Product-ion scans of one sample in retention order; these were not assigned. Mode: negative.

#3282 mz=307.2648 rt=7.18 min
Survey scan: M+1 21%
mz:
307.2641 293.2128 289.2552 278.2516 267.2674 265.1012 252.0869 242.0431 239.1661 211.7810 209.0902 193.0966 183.0131 181.0504 180.0021 179.0808 175.9768 175.0151 163.1970 143.0446 136.0522 134.0595 124.9868 119.0141 110.0245 96.9596 93.0337
RelativeIntensity:
1.00 0.01 0.01 0.01 0.01 0.01 0.01 0.01 0.01 0.01 0.01 0.01 0.05 0.01 0.01 0.01 0.01 0.01 0.01 0.01 0.01 0.01 0.01 0.01 0.01 0.03 0.01

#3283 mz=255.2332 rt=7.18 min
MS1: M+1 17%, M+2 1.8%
mz:
255.2325 229.1167 217.1986 211.2047 200.8551 199.1248 197.0580 185.1243 178.9985 174.1209 171.1727 167.1412 162.2038 154.9462 154.1254 150.0619 139.1770 138.0181 137.0282 136.9378 135.0845 118.8457 116.9261 110.0726 101.0464 99.9243 98.0604 94.0659 89.8603
RelativeIntensity:
1.00 0.01 0.02 0.01 0.01 0.03 0.03 0.02 0.02 0.02 0.01 0.01 0.01 0.05 0.02 0.01 0.01 0.02 0.02 0.04 0.02 0.01 0.02 0.01 0.01 0.04 0.01 0.02 0.01

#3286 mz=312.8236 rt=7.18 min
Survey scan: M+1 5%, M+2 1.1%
mz:
271.0517 126.9047
RelativeIntensity:
0.08 1.00

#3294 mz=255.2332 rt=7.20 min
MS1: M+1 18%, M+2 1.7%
mz:
255.2336 242.8557 225.0330 214.9318 211.0606 200.8585 189.9798 180.0154 179.9946 170.8615 165.8965 154.9605 154.9493 140.9836 140.8250 137.1498 136.9492 126.9022 124.0370 116.0365 107.0812 107.0492 99.9238 96.9452 93.0320 87.9914 86.0589 70.0242
RelativeIntensity:
1.00 0.01 0.02 0.01 0.02 0.02 0.01 0.01 0.01 0.01 0.01 0.02 0.03 0.01 0.01 0.01 0.01 0.01 0.02 0.02 0.02 0.01 0.03 0.01 0.02 0.01 0.01 0.01

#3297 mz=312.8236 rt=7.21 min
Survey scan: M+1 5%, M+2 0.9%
mz:
271.0517 255.2322 227.0615 199.0298 126.9047
RelativeIntensity:
0.12 0.04 0.04 0.03 1.00

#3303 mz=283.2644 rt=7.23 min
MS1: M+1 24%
mz:
283.2644 268.0856 267.2020 267.0831 253.8107 243.0678 242.1845 241.1203 241.0076 240.9094 240.0689 239.2446 239.1999 229.9885 223.0417 220.8548 203.0092 202.0845 199.0608 198.9996 198.0320 193.0090 178.0457 169.0691 167.9661 150.0559 150.0172 126.9048 125.0365 111.0459 96.9883 96.9608
RelativeIntensity:
1.00 0.05 0.04 0.08 0.02 0.01 0.02 0.01 0.03 0.02 0.02 0.02 0.02 0.01 0.02 0.03 0.02 0.03 0.02 0.02 0.02 0.02 0.02 0.02 0.01 0.01 0.03 0.32 0.02 0.01 0.01 0.03

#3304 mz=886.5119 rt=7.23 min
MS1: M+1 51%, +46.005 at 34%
mz:
886.5100 870.5344 870.5128 870.4928 869.4981 868.4987 828.7008 827.6826 826.6825 814.5409 808.5089 805.6522 803.4703 799.4528 786.4615 770.4368 686.4127 604.3575 532.1293 503.3010 488.8124 482.3195 481.3145 480.3102 466.3269 465.3162 464.3153 462.2985 459.9720 437.2655 419.2575 284.2693 283.2649 282.2562 276.1312 253.1260
RelativeIntensity:
1.00 0.01 0.02 0.03 0.03 0.09 0.05 0.09 0.12 0.01 0.01 0.01 0.02 0.02 0.02 0.02 0.01 0.01 0.01 0.01 0.01 0.02 0.06 0.12 0.01 0.03 0.10 0.01 0.01 0.03 0.01 0.02 0.08 0.02 0.01 0.01

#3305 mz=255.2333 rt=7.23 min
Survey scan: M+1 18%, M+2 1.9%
mz:
255.2339 251.2128 241.0517 237.2230 225.1961 221.1921 219.9953 213.0899 200.8574 199.1723 199.1313 199.0026 198.0724 188.0129 181.0033 179.1423 178.9943 174.0401 169.0600 167.8875 163.0853 156.1065 154.9486 143.0028 138.9440 131.8642 126.0066 119.8937 101.9746 100.9350 100.0163 99.9267 99.0452 95.0246 80.0122 78.9601
RelativeIntensity:
1.00 0.01 0.02 0.01 0.01 0.03 0.01 0.03 0.01 0.02 0.01 0.02 0.01 0.01 0.02 0.02 0.03 0.02 0.02 0.01 0.01 0.01 0.05 0.02 0.02 0.01 0.01 0.01 0.01 0.02 0.01 0.07 0.02 0.01 0.02 0.02

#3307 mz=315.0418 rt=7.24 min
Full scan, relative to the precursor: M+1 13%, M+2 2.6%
mz:
315.0414 273.0557 272.0569 271.1460 271.0516 256.2368 255.2329 243.0204 229.0425 228.0665 227.0615 211.0313 199.0306 185.0528 183.0727 173.9993 172.0194 154.9455 126.9047
RelativeIntensity:
1.00 0.06 0.06 0.03 0.96 0.07 0.39 0.03 0.18 0.04 0.12 0.08 0.18 0.08 0.03 0.16 0.15 0.03 0.15

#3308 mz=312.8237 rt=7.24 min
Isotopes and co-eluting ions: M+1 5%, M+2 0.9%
mz:
271.0511 227.0618 126.9046
RelativeIntensity:
0.10 0.03 1.00

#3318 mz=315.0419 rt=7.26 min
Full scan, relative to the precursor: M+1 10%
mz:
315.0420 272.0541 271.0517 258.2509 257.0347 255.2323 229.0411 228.0657 227.0617 201.0432 200.0293 199.0303 185.0535 184.0199 173.9978 172.0194 126.9052
RelativeIntensity:
0.83 0.17 1.00 0.07 0.06 0.25 0.09 0.03 0.29 0.03 0.03 0.34 0.04 0.08 0.08 0.15 0.11

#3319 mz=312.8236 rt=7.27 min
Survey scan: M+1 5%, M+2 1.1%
mz:
271.0521 126.9045
RelativeIntensity:
0.07 1.00

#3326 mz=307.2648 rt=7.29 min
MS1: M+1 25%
mz:
307.2644 292.0635 287.0052 253.2168 250.8426 245.0979 237.0257 231.1397 230.9081 216.9964 210.1490 208.0713 205.8157 191.0712 189.2391 187.1262 184.0190 183.0134 178.0955 168.0389 147.9273 146.9676 146.0253 143.0326 141.0667 140.0006 126.9034 125.1011 125.0476 119.9912 110.0370 108.0454 100.9294 95.0495 93.0749 79.9564
RelativeIntensity:
1.00 0.02 0.01 0.02 0.01 0.02 0.01 0.03 0.02 0.01 0.01 0.01 0.01 0.02 0.01 0.01 0.03 0.16 0.02 0.03 0.01 0.02 0.02 0.02 0.02 0.02 0.02 0.02 0.02 0.01 0.02 0.02 0.02 0.02 0.01 0.01

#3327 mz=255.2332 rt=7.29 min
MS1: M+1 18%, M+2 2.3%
mz:
255.2333 243.1395 239.0161 237.2251 236.8888 220.0560 195.1732 194.1139 174.0558 168.0734 154.9479 154.9325 152.9620 152.0342 148.8113 136.9491 136.9348 135.0089 118.9391 111.0833 105.9176 100.9347 99.9239 95.9161 94.9215
RelativeIntensity:
1.00 0.01 0.02 0.02 0.01 0.01 0.02 0.01 0.03 0.01 0.04 0.02 0.02 0.02 0.01 0.02 0.02 0.02 0.02 0.02 0.01 0.03 0.04 0.01 0.01

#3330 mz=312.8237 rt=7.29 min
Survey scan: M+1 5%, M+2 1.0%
mz:
271.0521 255.2334 126.9046
RelativeIntensity:
0.08 0.04 1.00

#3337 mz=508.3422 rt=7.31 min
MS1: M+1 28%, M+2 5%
mz:
508.3420 310.2839 309.2807 285.2709 284.2680 283.2645 224.0695
RelativeIntensity:
0.11 0.08 0.03 0.04 0.23 1.00 0.08

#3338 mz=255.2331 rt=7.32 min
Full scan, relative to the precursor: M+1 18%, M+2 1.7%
mz:
255.2334 244.7668 214.0551 208.9718 200.8569 199.1039 198.0745 196.1624 183.1037 179.9600 178.9960 173.1496 154.9457 151.8490 139.0295 138.9436 138.0487 137.9458 136.9202 136.8189 125.0359 123.0679 119.9641 113.0950 112.0398 109.0672 100.9333 98.9564 91.9997 83.8938
RelativeIntensity:
1.00 0.01 0.01 0.02 0.01 0.02 0.02 0.01 0.01 0.01 0.01 0.01 0.04 0.01 0.01 0.02 0.02 0.02 0.01 0.01 0.01 0.01 0.01 0.02 0.02 0.01 0.01 0.02 0.01 0.01

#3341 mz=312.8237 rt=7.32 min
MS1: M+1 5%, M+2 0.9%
mz:
271.0515 126.9046
RelativeIntensity:
0.06 1.00

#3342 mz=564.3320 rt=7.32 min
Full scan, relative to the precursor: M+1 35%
mz:
564.3261 508.3421 482.3177 481.3144 480.3114 306.0757 284.2685 283.2639 272.0851 196.0382 180.0224 152.9955 143.0453 140.0114 103.0390 101.0239
RelativeIntensity:
0.04 0.18 0.03 0.17 0.45 0.04 0.26 1.00 0.05 0.08 0.06 0.06 0.08 0.05 0.03 0.54

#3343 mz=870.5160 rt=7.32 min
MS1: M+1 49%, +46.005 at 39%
mz:
870.5169 856.5124 855.5117 854.5195 854.4867 853.5050 852.5043 851.4984 835.4932 814.4959 813.6720 812.6656 800.5398 787.4770 786.4614 785.4624 782.2143 672.3815 643.3798 540.5797 538.5175 531.4417 509.9030 481.3122 480.3085 466.3207 465.3205 464.3146 464.0050 437.2667 436.2769 419.2574 407.2080 315.1593 284.2701 283.2641
RelativeIntensity:
1.00 0.01 0.01 0.03 0.01 0.03 0.04 0.01 0.01 0.01 0.02 0.03 0.01 0.06 0.01 0.03 0.01 0.01 0.01 0.01 0.01 0.01 0.02 0.03 0.07 0.01 0.01 0.08 0.01 0.02 0.01 0.01 0.03 0.01 0.02 0.06

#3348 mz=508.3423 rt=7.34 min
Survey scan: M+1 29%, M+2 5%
mz:
508.3419 310.2835 309.2819 284.2683 283.2643 224.0689
RelativeIntensity:
0.15 0.17 0.05 0.22 1.00 0.07

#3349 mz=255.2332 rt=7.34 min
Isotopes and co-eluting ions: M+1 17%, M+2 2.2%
mz:
255.2331 241.8956 237.2228 226.2029 217.0328 211.8264 204.9105 200.8621 199.1716 196.9688 189.0297 182.0695 167.0961 166.9453 153.0108 150.0205 149.9042 138.9422 126.9056 111.0473 111.0038 109.0287 100.9330 98.9641 96.9589 87.9644 75.0249
RelativeIntensity:
1.00 0.01 0.03 0.01 0.02 0.01 0.01 0.02 0.01 0.02 0.01 0.01 0.01 0.03 0.02 0.01 0.01 0.02 0.02 0.02 0.01 0.02 0.04 0.02 0.02 0.01 0.01

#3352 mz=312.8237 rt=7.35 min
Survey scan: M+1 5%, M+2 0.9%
mz:
271.0516 255.2342 126.9046
RelativeIntensity:
0.07 0.03 1.00

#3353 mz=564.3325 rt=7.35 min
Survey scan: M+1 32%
mz:
564.3293 547.2320 546.2302 482.3182 481.3139 480.3107 441.3059 433.1586 357.2031 334.2141 312.3024 306.0751 285.2738 284.2668 283.2640 272.0900 254.0768 196.0376 179.0498 160.0074 152.9942 143.0452 140.0100 128.0347 102.0264 101.0242
RelativeIntensity:
0.11 0.05 0.05 0.05 0.10 0.44 0.06 0.03 0.03 0.05 0.03 0.06 0.04 0.24 1.00 0.04 0.06 0.07 0.03 0.03 0.07 0.04 0.05 0.03 0.03 0.28

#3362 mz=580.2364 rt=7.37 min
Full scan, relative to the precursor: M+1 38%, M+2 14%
mz:
580.2365 544.2161 509.3454 508.3420 284.2683 283.2645 224.0700 152.9954
RelativeIntensity:
0.11 0.04 0.22 0.81 0.18 1.00 0.05 0.05

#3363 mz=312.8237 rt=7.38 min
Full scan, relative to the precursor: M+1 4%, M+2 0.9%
mz:
271.0518 255.2329 126.9047
RelativeIntensity:
0.07 0.03 1.00

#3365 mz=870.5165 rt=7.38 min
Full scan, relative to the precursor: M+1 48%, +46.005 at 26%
mz:
870.5147 856.5101 855.5298 854.5203 854.4838 853.5121 852.5050 851.4972 835.4870 813.6728 813.4702 812.6649 811.6877 810.6918 787.4787 785.4589 782.4632 675.4090 632.5979 601.1652 586.2391 528.6367 481.3142 480.3117 465.3159 464.3136 452.2733 437.2685 423.2040 407.2099 387.1706 284.2672 283.2646 269.2489 152.9945 109.0654
RelativeIntensity:
1.00 0.02 0.02 0.04 0.01 0.02 0.06 0.02 0.01 0.02 0.01 0.03 0.02 0.01 0.03 0.02 0.01 0.01 0.01 0.01 0.01 0.01 0.04 0.07 0.01 0.08 0.01 0.02 0.01 0.01 0.01 0.01 0.07 0.01 0.02 0.01

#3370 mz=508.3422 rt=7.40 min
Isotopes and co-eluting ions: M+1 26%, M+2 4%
mz:
508.3434 311.2869 310.2824 309.2801 284.2672 283.2644 242.0806 224.0698
RelativeIntensity:
0.10 0.05 0.20 0.07 0.23 1.00 0.03 0.07

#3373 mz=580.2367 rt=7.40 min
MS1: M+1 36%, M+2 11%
mz:
580.2359 562.2254 545.2155 544.2137 520.1921 509.3457 508.3423 503.1896 437.2692 284.2679 283.2643 224.0697 178.8838 152.9957
RelativeIntensity:
0.17 0.03 0.04 0.08 0.04 0.23 0.79 0.04 0.03 0.21 1.00 0.05 0.03 0.06

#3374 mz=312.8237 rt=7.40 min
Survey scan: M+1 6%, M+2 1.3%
mz:
271.0520 255.2329 126.9046
RelativeIntensity:
0.08 0.03 1.00
